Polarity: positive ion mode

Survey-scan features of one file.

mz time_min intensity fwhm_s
692.458 6.70 6.6e3 4
722.503 6.70 3.6e3 4
267.250 6.70 2.4e3 4
343.224 6.71 9.4e3 3
151.096 6.71 8.7e3 3
330.245 6.71 6.6e3 5
394.351 6.71 5.3e3 3
389.222 6.71 4.2e3 3
366.320 6.71 4.0e3 3
165.991 6.72 5.2e3 3
399.267 6.72 3.7e3 4
345.197 6.72 2.7e3 4
172.111 6.72 2.1e3 4
228.233 6.72 8.4e3 3
464.535 6.72 6.7e3 3
487.299 6.72 4.6e3 3
678.478 6.73 4.3e3 4
400.272 6.73 3.1e3 3
454.328 6.73 2.9e3 4
293.609 6.73 2.3e3 3
239.969 6.73 6.4e3 5
273.667 6.73 2.4e3 4
472.364 6.73 2.2e3 3
474.296 6.74 5.2e3 4
780.542 6.74 2.7e3 3
648.433 6.74 5.9e3 4
245.635 6.74 4.2e3 4
229.142 6.74 3.2e3 4
360.361 6.74 2.1e3 3
634.451 6.75 5.3e3 5
490.260 6.75 3.1e3 3
437.191 6.75 2.7e3 13
239.966 6.76 6.3e3 4
744.588 6.76 2.2e3 9
229.139 6.76 3.4e3 8
82.016 6.76 2.4e3 2
256.954 6.76 2.2e3 30
590.426 6.77 6.5e3 5
604.404 6.77 5.3e3 4
426.356 6.78 3.3e3 4
217.104 6.78 4.6e3 7
313.273 6.78 2.2e3 5
490.331 6.80 1.7e4 3
546.399 6.80 6.5e3 5
677.340 6.80 5.3e3 3
512.308 6.80 2.2e3 3
355.283 6.80 3.2e3 3
560.380 6.81 4.5e3 4
226.160 6.81 3.5e3 3
507.328 6.81 2.9e3 4
577.520 6.81 2.3e3 20
536.370 6.81 1.0e4 4
534.390 6.81 2.5e3 8
82.015 6.81 2.4e3 6
472.361 6.81 2.3e3 5
358.196 6.82 7.8e3 3
272.933 6.82 4.4e3 12
458.348 6.82 2.6e3 5
502.374 6.83 4.0e3 5
359.203 6.83 3.8e3 3
117.959 6.83 2.1e3 61
463.302 6.83 3.8e3 5
217.107 6.84 5.2e3 8
419.276 6.84 4.9e3 5
362.237 6.84 3.4e3 16
438.302 6.84 2.1e3 2
516.354 6.84 3.8e3 4
124.958 6.84 2.6e3 60
375.250 6.85 4.9e3 5
280.300 6.85 2.2e3 3
474.297 6.85 1.3e4 3
245.635 6.85 8.8e3 2
490.259 6.85 6.7e3 2
447.217 6.85 3.8e3 3
398.760 6.85 2.7e3 21
574.389 6.86 2.7e3 3
496.376 6.86 8.8e3 3
472.399 6.86 3.3e3 2
413.268 6.87 3.6e3 5
258.130 6.87 2.2e3 4
494.359 6.87 7.4e3 2
360.361 6.88 1.0e4 3
477.227 6.88 4.0e3 3
282.903 6.88 2.9e3 2
480.307 6.88 2.2e3 4
260.641 6.88 1.1e4 3
520.275 6.88 8.9e3 3
261.137 6.88 5.5e3 2
566.277 6.88 2.6e3 3
369.126 6.88 2.5e3 4
518.251 6.88 2.4e3 3
391.283 6.89 2.6e3 3
726.559 6.89 2.4e3 11
428.584 6.89 1.7e4 2
330.246 6.89 9.6e3 4
281.662 6.91 1.7e4 3
608.324 6.91 6.9e3 3
323.638 6.91 2.7e3 3
490.330 6.91 2.2e3 3
562.327 6.91 2.2e3 3
376.319 6.91 4.4e3 4
273.917 6.93 3.7e3 12
282.907 6.93 3.4e3 5
476.369 6.94 3.3e3 3
145.954 6.94 2.4e3 23
239.966 6.94 5.2e3 4
433.258 6.94 2.2e3 4
476.376 6.95 3.7e3 4
126.993 6.95 2.5e3 2
400.273 6.95 3.2e3 11
118.122 6.96 1.8e4 30
744.581 6.96 2.7e3 5
354.285 6.96 2.7e3 46
266.935 6.96 2.3e3 11
238.943 6.96 2.2e3 32
343.286 6.96 3.8e3 16
526.314 6.96 3.6e3 3
538.343 6.96 2.8e3 7
372.274 6.96 2.2e3 9
478.326 6.97 7.9e3 5
627.533 6.97 5.6e3 32
217.107 6.97 5.4e3 3
297.239 6.97 3.8e3 4
312.364 6.97 1.4e4 3
309.204 6.97 8.2e3 3
472.358 6.97 2.4e3 8
126.989 6.97 2.4e3 5
361.233 6.98 1.3e4 10
282.903 6.98 2.9e3 2
261.130 6.98 4.3e3 5
400.378 6.99 9.4e3 3
217.104 6.99 5.0e3 2
398.765 6.99 2.9e3 5
508.338 6.99 2.6e3 3
644.495 7.00 2.6e3 3
441.187 7.00 5.3e3 3
101.950 7.01 7.6e3 3
151.035 7.01 6.8e3 17
231.909 7.01 6.4e3 1
338.344 7.01 6.1e3 1
448.289 7.02 5.0e3 3
258.130 7.02 3.7e3 6
600.469 7.02 3.0e3 3
867.543 7.02 8.2e3 2
588.259 7.02 7.9e3 3
583.266 7.02 7.1e3 3
766.569 7.02 5.5e3 2
754.536 7.02 5.3e3 3
768.586 7.02 4.7e3 3
798.538 7.02 4.5e3 2
475.279 7.02 3.9e3 7
778.536 7.02 3.8e3 2
605.248 7.02 3.7e3 3
893.559 7.02 3.7e3 3
589.178 7.02 3.1e3 4
399.217 7.02 3.0e3 2
834.600 7.02 2.9e3 2
622.198 7.02 2.9e3 3
403.232 7.02 2.6e3 3
741.534 7.02 2.5e3 2
640.427 7.02 2.4e3 4
807.568 7.02 2.4e3 3
828.550 7.02 2.4e3 3
606.235 7.02 2.2e3 3
518.255 7.03 1.5e4 4
480.404 7.03 1.1e4 3
500.244 7.03 8.6e3 4
520.773 7.03 7.6e3 3
985.610 7.03 7.3e3 2
261.650 7.03 6.7e3 3
302.615 7.03 6.5e3 4
529.256 7.03 6.5e3 2
493.809 7.03 5.4e3 3
512.281 7.03 5.1e3 3
279.612 7.03 4.7e3 3
768.580 7.03 4.6e3 4
760.929 7.03 4.2e3 2
579.269 7.03 3.6e3 4
577.244 7.03 3.3e3 3
262.637 7.03 2.4e3 4
611.923 7.03 2.3e3 4
292.138 7.03 2.2e3 2
504.535 7.03 1.6e4 2
483.945 7.03 9.6e3 2
290.139 7.03 7.2e3 4
464.535 7.03 4.7e3 2
271.980 7.03 4.1e3 4
530.255 7.03 3.9e3 3
252.649 7.03 3.4e3 4
495.241 7.03 2.9e3 4
940.533 7.03 2.8e3 2
311.602 7.03 2.7e3 2
459.217 7.03 2.6e3 4
650.232 7.03 2.6e3 3
958.543 7.03 2.3e3 2
503.290 7.03 2.3e3 1
270.625 7.04 2.8e3 2
367.181 7.04 2.4e3 4
531.309 7.05 7.8e3 3
781.953 7.05 3.7e3 2
